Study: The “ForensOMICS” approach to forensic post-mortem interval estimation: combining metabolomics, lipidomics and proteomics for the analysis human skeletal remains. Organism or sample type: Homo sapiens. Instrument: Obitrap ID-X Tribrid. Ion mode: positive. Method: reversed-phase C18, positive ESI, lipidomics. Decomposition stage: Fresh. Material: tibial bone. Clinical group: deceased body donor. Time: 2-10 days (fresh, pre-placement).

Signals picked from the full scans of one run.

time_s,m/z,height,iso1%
320,629.475,1.0e6,-
320,820.632,1.0e6,-
320,880.616,9.5e5,-
320,827.600,8.8e5,41
320,887.612,8.6e5,-
320,647.487,8.4e5,54
320,825.586,6.4e5,-
320,957.703,6.4e5,-
320,624.521,6.2e5,-
320,658.477,5.8e5,-
324,674.506,5.9e5,-
325,654.568,3.3e6,-
325,850.677,1.3e6,58
325,631.492,1.0e6,-
325,1004.776,9.9e5,-
325,472.438,8.5e5,-
327,668.548,2.5e6,-
327,673.501,1.5e6,-
327,655.572,1.3e6,-
327,1005.780,6.2e5,-
327,666.133,6.2e5,-
327,826.641,6.1e5,-
329,696.579,3.6e6,44
329,902.128,1.8e6,60
329,848.662,1.6e6,49
329,858.604,1.6e6,-
329,1096.794,1.5e6,44
329,876.662,1.4e6,59
329,669.551,1.3e6,-
329,591.500,1.3e6,36
329,878.673,1.1e6,-
329,1184.847,1.1e6,-
329,822.575,9.4e5,-
329,921.691,9.0e5,-
329,924.643,8.7e5,-
329,689.526,8.5e5,-
329,833.640,7.5e5,-
329,821.635,6.1e5,-
329,955.686,6.1e5,-
329,909.625,5.8e5,-
329,554.464,5.7e5,-
333,618.519,8.0e5,-
333,974.731,6.7e5,-
333,657.508,1.1e6,-
334,612.763,6.3e5,-
334,680.584,3.6e6,47
334,431.354,3.5e6,30
334,607.495,1.2e6,39
334,698.591,7.7e5,-
334,476.412,6.1e5,-
336,617.515,2.0e6,-
336,770.615,1.0e6,40
336,852.656,9.2e5,-
341,604.499,9.2e5,51
341,677.561,7.4e5,-
341,1106.868,6.8e5,100
342,1083.793,1.7e6,71
342,812.626,9.8e5,-
342,1061.810,8.8e5,54
342,534.410,6.5e5,-
343,592.462,1.3e6,-
343,523.003,5.9e5,-
344,564.430,7.8e5,46
345,633.510,1.7e6,37
345,655.493,1.2e6,44
345,469.363,8.2e5,-
345,536.405,6.3e5,-
345,624.959,5.7e5,-
346,834.648,6.7e5,58
346,779.051,6.4e5,-
346,813.628,5.8e5,-
346,627.103,5.6e5,-
347,548.729,1.7e6,-
347,592.756,1.6e6,-
347,866.673,1.2e6,-
347,854.672,9.5e5,62
347,591.500,8.2e5,43
347,622.441,7.7e5,-
347,537.678,6.5e5,63
347,838.641,1.5e6,67
349,867.676,6.5e5,-
352,782.615,7.0e5,-
352,787.609,5.5e5,-
353,770.615,8.5e5,-
353,795.618,6.7e5,-
353,652.553,3.5e6,49
353,422.386,1.2e6,-
353,629.475,1.1e6,41
353,509.700,8.0e5,-
353,612.428,6.0e5,-
354,608.498,7.0e5,-
355,506.394,5.8e5,-
356,607.495,1.5e6,-
356,808.630,7.5e5,-
356,656.584,1.3e6,-
356,519.378,8.7e5,-
360,655.493,1.1e6,45
360,650.537,5.9e5,-
360,633.510,2.7e6,41
360,809.634,6.6e5,-
